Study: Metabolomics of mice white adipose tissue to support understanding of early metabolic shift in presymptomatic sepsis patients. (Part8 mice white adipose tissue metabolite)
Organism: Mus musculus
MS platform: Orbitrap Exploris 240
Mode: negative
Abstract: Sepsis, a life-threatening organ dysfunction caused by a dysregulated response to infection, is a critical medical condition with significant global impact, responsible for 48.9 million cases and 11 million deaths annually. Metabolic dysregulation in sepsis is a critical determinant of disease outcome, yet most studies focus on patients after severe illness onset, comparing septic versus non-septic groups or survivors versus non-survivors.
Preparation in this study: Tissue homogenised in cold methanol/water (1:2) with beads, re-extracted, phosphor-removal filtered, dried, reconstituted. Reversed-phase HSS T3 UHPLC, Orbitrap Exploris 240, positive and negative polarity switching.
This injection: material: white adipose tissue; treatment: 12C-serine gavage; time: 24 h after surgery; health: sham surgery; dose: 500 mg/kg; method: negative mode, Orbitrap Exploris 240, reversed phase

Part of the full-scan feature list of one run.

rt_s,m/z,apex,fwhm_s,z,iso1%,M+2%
618,223.901,1.2e5,17,-,-,-
618,131.944,3.6e4,8,-,-,-
618,178.904,3.4e4,14,-,-,-
618,162.933,3.3e4,4,-,-,-
618,444.182,3.0e4,3,-,-,-
618,308.864,4.3e4,5,-,-,-
618,404.954,3.2e4,7,-,-,-
618,394.817,3.2e4,51,-,-,-
618,208.977,2.9e4,14,-,-,-
619,793.690,4.6e4,28,-,-,-
619,426.104,3.6e4,11,-,-,-
619,417.850,3.5e4,5,-,-,-
619,141.868,2.9e4,8,-,-,-
620,191.946,3.1e4,17,-,-,-
620,171.947,2.9e4,7,-,-,-
620,363.882,2.9e4,5,-,-,-
620,209.929,2.6e4,5,-,-,-
620,219.951,9.6e4,6,-,-,-
620,672.780,4.0e4,51,-,-,-
620,365.884,3.5e4,13,-,-,-
620,181.907,3.0e4,4,-,-,-
621,223.901,1.0e5,4,-,-,-
621,619.767,5.7e4,27,-,-,-
621,452.923,3.5e4,51,-,-,-
621,535.807,3.4e4,11,-,-,-
621,123.911,2.9e4,5,-,-,-
621,166.920,2.7e4,5,-,-,-
622,515.823,4.9e4,40,-,-,-
622,285.853,4.0e4,7,-,-,-
622,321.872,3.7e4,39,-,-,-
622,306.908,3.5e4,18,-,-,-
622,611.717,3.2e4,11,-,-,-
622,344.864,2.8e4,12,-,-,-
622,189.940,3.9e4,7,-,-,-
623,102.933,6.6e4,4,-,-,-
623,519.778,3.8e4,31,-,-,-
623,657.717,3.3e4,16,-,-,-
623,480.793,3.2e4,11,-,-,-
624,517.779,3.2e4,19,-,-,-
624,466.796,3.1e4,11,-,-,-
624,616.767,4.0e4,6,-,-,-
624,118.993,3.8e4,140,-,-,-
624,293.179,3.6e4,15,-,-,-
624,518.831,3.5e4,18,-,-,-
625,766.694,4.6e4,14,-,-,-
625,320.834,3.8e4,24,-,-,-
625,146.884,3.3e4,6,-,-,-
626,219.950,8.8e4,4,-,-,-
626,270.971,4.7e4,56,-,-,-
626,238.858,3.4e4,16,-,-,-
626,778.711,3.3e4,12,-,-,-
626,402.851,2.8e4,10,-,-,-
626,174.926,6.2e4,5,-,-,-
626,171.947,4.1e4,4,-,-,-
626,89.941,3.6e4,15,-,-,-
626,244.884,3.6e4,7,-,-,-
626,414.851,3.4e4,19,-,-,-
626,134.988,3.3e4,7,-,-,-
626,557.871,3.2e4,5,-,-,-
627,223.901,1.1e5,6,-,-,-
627,102.934,8.1e4,5,-,-,-
627,175.961,5.1e4,17,-,-,-
627,218.952,4.2e4,45,-,-,-
627,617.768,4.1e4,24,-,-,-
627,464.164,3.3e4,13,-,-,-
627,147.942,3.1e4,9,-,-,-
627,173.876,3.1e4,12,-,-,-
627,126.905,3.1e4,7,-,-,-
628,462.878,7.9e4,24,-,-,-
628,156.895,4.8e4,215,-,-,-
628,83.931,3.8e4,11,-,-,-
628,790.695,3.1e4,28,-,-,-
628,152.978,2.9e4,5,-,-,-
628,167.923,2.8e4,10,-,-,-
629,221.842,3.9e4,13,-,-,-
629,174.952,3.8e4,57,-,-,-
629,262.858,3.0e4,13,-,-,-
629,227.887,2.8e4,7,-,-,-
630,616.769,4.0e4,7,-,-,-
630,285.853,3.3e4,5,-,-,-
630,124.891,3.3e4,19,-,-,-
630,192.890,3.2e4,7,-,-,-
630,191.946,2.9e4,3,-,-,-
630,236.920,2.7e4,23,-,-,-
630,259.872,2.7e4,7,-,-,-
630,690.750,4.3e4,9,-,-,-
630,266.896,3.8e4,76,-,-,-
630,606.734,3.3e4,5,-,-,-
630,333.864,2.9e4,4,-,-,-
631,223.901,1.3e5,13,-,-,-
631,100.953,3.3e4,24,-,-,-
631,594.838,3.1e4,9,-,-,-
631,470.814,2.7e4,3,-,-,-
632,219.950,9.5e4,12,-,-,-
632,384.874,4.1e4,69,-,-,-
632,579.812,3.5e4,9,-,-,-
632,860.677,3.5e4,21,-,-,-
632,561.865,3.5e4,7,-,-,-
632,488.779,3.3e4,14,-,-,-
632,630.764,3.2e4,5,-,-,-
632,319.889,3.2e4,10,-,-,-
632,481.793,2.9e4,9,-,-,-
632,403.850,2.8e4,6,-,-,-
633,324.835,6.0e4,12,-,-,-
633,263.866,4.3e4,94,-,-,-
633,535.807,2.8e4,8,-,-,-
633,261.881,2.7e4,8,-,-,-
633,202.929,2.7e4,6,-,-,-
634,149.004,4.6e4,125,-,-,-
634,302.874,3.7e4,20,-,-,-
634,348.839,3.6e4,24,-,-,-
634,748.725,3.1e4,4,-,-,-
634,489.825,3.9e4,9,-,-,-
634,147.935,3.2e4,4,-,-,-
634,337.876,3.0e4,22,-,-,-
634,591.761,3.0e4,11,-,-,-
634,597.790,2.8e4,3,-,-,-
635,209.919,6.2e4,11,-,-,-
635,276.896,3.5e4,11,-,-,-
635,365.884,3.3e4,10,-,-,-
635,191.937,2.7e4,17,-,-,-
636,219.951,1.2e5,11,-,-,-
636,200.859,7.8e4,4,-,-,-
636,358.841,5.4e4,138,-,-,-
636,83.931,5.0e4,5,-,-,-
636,285.853,4.3e4,16,-,-,-
636,274.960,4.1e4,46,-,-,-
636,112.988,3.9e4,11,-,-,-
636,248.922,3.4e4,24,-,-,-
636,466.795,3.4e4,5,-,-,-
636,157.863,3.2e4,16,-,-,-
636,171.947,2.9e4,7,-,-,-
636,158.893,2.8e4,5,-,-,-
636,241.914,5.3e4,9,-,-,-
636,312.837,3.8e4,13,-,-,-
636,271.874,3.6e4,5,-,-,-
636,162.934,3.0e4,20,-,-,-
636,404.954,3.0e4,9,-,-,-
636,550.800,2.7e4,15,-,-,-
637,223.951,4.0e4,15,-,-,-
637,114.949,3.0e4,14,-,-,-
637,260.902,2.8e4,7,-,-,-
638,468.816,4.4e4,14,-,-,-
638,147.942,3.3e4,37,-,-,-
638,493.819,3.2e4,6,-,-,-
638,367.877,3.0e4,7,-,-,-
638,292.883,4.2e4,6,-,-,-
638,538.826,4.0e4,14,-,-,-
638,428.100,3.7e4,5,-,-,-
638,722.794,2.8e4,4,-,-,-
639,191.932,5.5e4,68,-,-,-
639,426.103,5.1e4,13,-,-,-
640,186.113,2.9e4,5,-,-,-
640,318.872,2.8e4,10,-,-,-
640,744.783,3.8e4,5,-,-,-
640,146.884,3.3e4,15,-,-,-
640,330.899,3.3e4,7,-,-,-
640,347.841,2.9e4,9,-,-,-
640,309.174,2.8e4,7,-,-,-
641,754.740,6.2e4,78,-,-,-
641,132.923,3.4e4,26,-,-,-
641,141.936,3.1e4,24,-,-,-
641,221.842,2.8e4,6,-,-,-
641,327.906,3.9e4,10,-,-,-
641,134.988,2.8e4,6,-,-,-
641,591.762,2.7e4,4,-,-,-
642,678.796,3.3e4,13,-,-,-
642,320.833,3.3e4,9,-,-,-
642,173.876,3.2e4,20,-,-,-
643,172.894,4.6e4,12,-,-,-
643,748.724,3.9e4,7,-,-,-
643,117.000,3.7e4,4,-,-,-
643,513.311,1.4e5,5,1,21,-
643,342.854,4.9e4,130,-,-,-
643,357.922,4.0e4,64,-,-,-
643,690.750,3.7e4,16,-,-,-
643,452.923,3.6e4,48,-,-,-
643,136.892,2.9e4,5,-,-,-
644,276.896,3.8e4,11,-,-,-
644,204.974,3.4e4,6,-,-,-
644,214.926,3.2e4,9,-,-,-
644,404.954,3.0e4,6,-,-,-
644,267.934,2.9e4,7,-,-,-
645,219.951,8.6e4,4,-,-,-
645,489.825,4.9e4,104,-,-,-
645,673.742,3.9e4,39,-,-,-
645,101.981,3.6e4,28,-,-,-
645,305.870,3.3e4,9,-,-,-
645,517.779,3.1e4,14,-,-,-
645,483.792,3.1e4,10,-,-,-
645,344.864,2.9e4,9,-,-,-
645,167.924,2.8e4,6,-,-,-
645,333.864,3.4e4,14,-,-,-
645,102.957,3.3e4,9,-,-,-
645,157.863,3.3e4,18,-,-,-
646,527.808,2.9e4,6,-,-,-
647,312.836,5.5e4,7,-,-,-
647,309.857,5.4e4,135,-,-,-
647,284.878,4.9e4,9,-,-,-
647,83.931,4.4e4,14,-,-,-
647,201.867,4.1e4,10,-,-,-
647,216.870,3.6e4,16,-,-,-
647,450.842,3.2e4,13,-,-,-
647,171.947,2.7e4,6,-,-,-
647,617.768,4.2e4,12,-,-,-
647,402.851,3.5e4,11,-,-,-
647,123.911,3.3e4,16,-,-,-
647,466.796,3.2e4,26,-,-,-
647,202.929,3.1e4,10,-,-,-
648,321.211,8.3e4,5,-,-,-
648,306.859,3.4e4,17,-,-,-
648,766.696,3.3e4,13,-,-,-
648,764.695,3.1e4,8,-,-,-
648,530.792,3.0e4,6,-,-,-
648,186.888,2.8e4,3,-,-,-
649,669.749,4.1e4,80,-,-,-
649,355.850,3.8e4,61,-,-,-
649,191.946,2.7e4,8,-,-,-
649,121.923,4.7e4,122,-,-,-
649,518.832,3.8e4,28,-,-,-
649,538.826,3.7e4,8,-,-,-
649,124.891,3.4e4,5,-,-,-
649,553.876,3.1e4,11,-,-,-
649,204.897,2.9e4,11,-,-,-
649,262.858,2.8e4,8,-,-,-
649,305.910,2.7e4,5,-,-,-
650,372.900,4.6e4,24,-,-,-
650,496.790,4.6e4,22,-,-,-
650,204.974,3.3e4,26,-,-,-
650,182.902,3.3e4,19,-,-,-
650,488.778,3.2e4,16,-,-,-
650,256.921,3.1e4,6,-,-,-
650,201.911,3.1e4,4,-,-,-
650,690.694,2.8e4,6,-,-,-
650,594.838,2.7e4,4,-,-,-
651,557.337,9.8e4,4,-,-,-
651,102.934,8.8e4,9,-,-,-
651,209.919,4.7e4,6,-,-,-
651,474.192,4.4e4,61,-,-,-
651,398.887,3.2e4,24,-,-,-
652,325.907,3.8e4,90,-,-,-
652,119.033,3.4e4,10,-,-,-
652,100.905,3.3e4,6,-,-,-
652,562.777,3.2e4,7,-,-,-
652,179.903,3.1e4,5,-,-,-
652,557.871,3.0e4,15,-,-,-
653,462.878,7.7e4,9,-,-,-
653,530.792,3.4e4,5,-,-,-
653,128.871,3.3e4,9,-,-,-
653,464.163,3.0e4,7,-,-,-
653,535.807,2.7e4,12,-,-,-
653,464.803,4.8e4,51,-,-,-
653,159.008,3.1e4,14,-,-,-
654,297.925,4.2e4,17,-,-,-
654,343.893,4.1e4,15,-,-,-
654,314.848,3.5e4,9,-,-,-
654,324.908,3.3e4,5,-,-,-
654,766.695,3.3e4,15,-,-,-
655,102.933,7.3e4,4,-,-,-
655,672.780,5.1e4,30,-,-,-
655,233.890,4.9e4,106,-,-,-
655,483.792,3.4e4,9,-,-,-
655,539.825,3.2e4,14,-,-,-
655,778.712,3.2e4,6,-,-,-
656,223.901,1.2e5,16,-,-,-
656,131.944,3.9e4,15,-,-,-
656,318.891,3.4e4,5,-,-,-
656,426.829,3.2e4,9,-,-,-
656,117.000,3.2e4,14,-,-,-
656,236.879,3.0e4,5,-,-,-
656,214.926,2.7e4,13,-,-,-
657,312.837,6.2e4,5,-,-,-
657,127.942,5.0e4,51,-,-,-
657,165.894,4.7e4,9,-,-,-
657,259.872,3.1e4,6,-,-,-
657,673.742,2.8e4,3,-,-,-
657,130.940,2.8e4,4,-,-,-
657,579.809,2.7e4,4,-,-,-
657,219.951,1.1e5,14,-,-,-
657,102.933,7.2e4,7,-,-,-
657,601.364,5.8e4,3,-,-,-
657,238.858,4.2e4,15,-,-,-
657,223.951,4.2e4,33,-,-,-
657,216.870,4.0e4,14,-,-,-
657,611.716,3.8e4,14,-,-,-
657,344.864,3.4e4,9,-,-,-
657,290.890,3.2e4,15,-,-,-
657,181.907,2.8e4,13,-,-,-
657,342.825,2.8e4,8,-,-,-
657,426.103,2.7e4,10,-,-,-
658,511.828,6.3e4,90,-,-,-
658,199.887,5.0e4,106,-,-,-
658,538.801,3.7e4,13,-,-,-
658,228.897,3.6e4,15,-,-,-
658,350.858,3.5e4,4,-,-,-
658,180.919,3.0e4,7,-,-,-
658,199.894,3.0e4,6,-,-,-
658,202.929,2.9e4,4,-,-,-
659,257.920,4.5e4,37,-,-,-
659,276.896,3.5e4,6,-,-,-
659,667.705,3.4e4,7,-,-,-
659,189.940,3.2e4,13,-,-,-
659,319.890,3.1e4,3,-,-,-
659,455.787,2.9e4,4,-,-,-
659,654.806,5.1e4,85,-,-,-
659,306.908,3.0e4,5,-,-,-
659,330.827,2.9e4,4,-,-,-
660,248.922,3.8e4,29,-,-,-
660,535.807,3.5e4,6,-,-,-
660,582.881,3.0e4,18,-,-,-
661,132.923,3.3e4,5,-,-,-
661,328.891,3.2e4,41,-,-,-
661,189.889,3.1e4,14,-,-,-
661,402.851,3.0e4,3,-,-,-
661,321.872,2.8e4,7,-,-,-
661,454.135,2.7e4,5,-,-,-
661,178.904,4.1e4,36,-,-,-
661,372.901,3.5e4,23,-,-,-
661,119.033,3.3e4,6,-,-,-
662,541.824,5.3e4,88,-,-,-
662,690.748,3.6e4,9,-,-,-
662,744.784,3.4e4,27,-,-,-
662,493.820,3.3e4,5,-,-,-
662,756.740,2.9e4,9,-,-,-
663,271.228,4.9e4,3,-,-,-
663,158.893,3.4e4,11,-,-,-
663,494.816,2.9e4,9,-,-,-
663,181.977,2.9e4,7,-,-,-
663,256.921,3.6e4,10,-,-,-
663,324.908,3.2e4,4,-,-,-
663,299.824,3.1e4,6,-,-,-
664,102.934,9.8e4,4,-,-,-
664,556.720,4.5e4,55,-,-,-
664,305.911,3.2e4,6,-,-,-
664,176.949,3.2e4,10,-,-,-
664,393.894,5.0e4,314,-,-,-
664,175.961,5.0e4,13,-,-,-
664,748.725,3.9e4,9,-,-,-
664,320.833,3.8e4,24,-,-,-
664,251.915,3.0e4,14,-,-,-
665,219.951,1.0e5,10,-,-,-
665,342.854,4.2e4,7,-,-,-
665,297.925,4.0e4,10,-,-,-
665,86.947,3.0e4,5,-,-,-
666,480.811,5.1e4,219,-,-,-
666,403.849,3.7e4,34,-,-,-
666,276.896,3.6e4,11,-,-,-
666,128.871,2.7e4,6,-,-,-
666,241.914,6.3e4,10,-,-,-
666,141.936,3.9e4,12,-,-,-
666,171.947,3.7e4,29,-,-,-
666,201.867,3.1e4,8,-,-,-
666,260.902,2.8e4,8,-,-,-
667,102.934,7.6e4,7,-,-,-
667,673.742,3.9e4,11,-,-,-
667,192.890,3.5e4,17,-,-,-
667,672.779,3.4e4,3,-,-,-
667,417.849,3.4e4,11,-,-,-
667,174.952,3.1e4,22,-,-,-
667,464.163,2.9e4,6,-,-,-
667,203.074,2.7e4,13,-,-,-
668,319.890,3.2e4,7,-,-,-
668,202.929,3.0e4,11,-,-,-
668,204.897,2.9e4,14,-,-,-
668,126.905,2.8e4,12,-,-,-
668,483.791,2.7e4,5,-,-,-
668,349.867,6.1e4,5,-,-,-
668,178.904,3.4e4,5,-,-,-
668,488.778,3.1e4,8,-,-,-
668,159.008,2.9e4,7,-,-,-
669,327.831,5.1e4,142,-,-,-
669,285.853,3.8e4,47,-,-,-
669,284.878,3.6e4,15,-,-,-
669,136.906,3.6e4,95,-,-,-
669,398.887,3.6e4,23,-,-,-
669,816.711,3.6e4,6,-,-,-
669,157.863,3.4e4,11,-,-,-
669,477.778,3.0e4,9,-,-,-
669,174.961,2.7e4,7,-,-,-
670,302.874,3.6e4,40,-,-,-
670,214.926,3.6e4,7,-,-,-
670,617.768,3.6e4,27,-,-,-
670,488.808,2.9e4,13,-,-,-
670,764.695,2.7e4,5,-,-,-
670,367.877,2.7e4,7,-,-,-
670,104.929,4.2e4,59,-,-,-
671,602.765,2.8e4,23,-,-,-
672,462.878,7.7e4,46,-,-,-
672,306.908,4.1e4,20,-,-,-
672,616.768,3.4e4,4,-,-,-
672,348.839,3.2e4,34,-,-,-
672,748.723,3.1e4,5,-,-,-
672,102.957,2.9e4,6,-,-,-
672,598.854,5.1e4,53,-,-,-
672,112.988,3.7e4,7,-,-,-
672,690.749,3.6e4,7,-,-,-
672,463.891,3.1e4,9,-,-,-
673,219.951,9.5e4,3,-,-,-
673,175.962,6.3e4,15,-,-,-
674,390.873,4.9e4,62,-,-,-
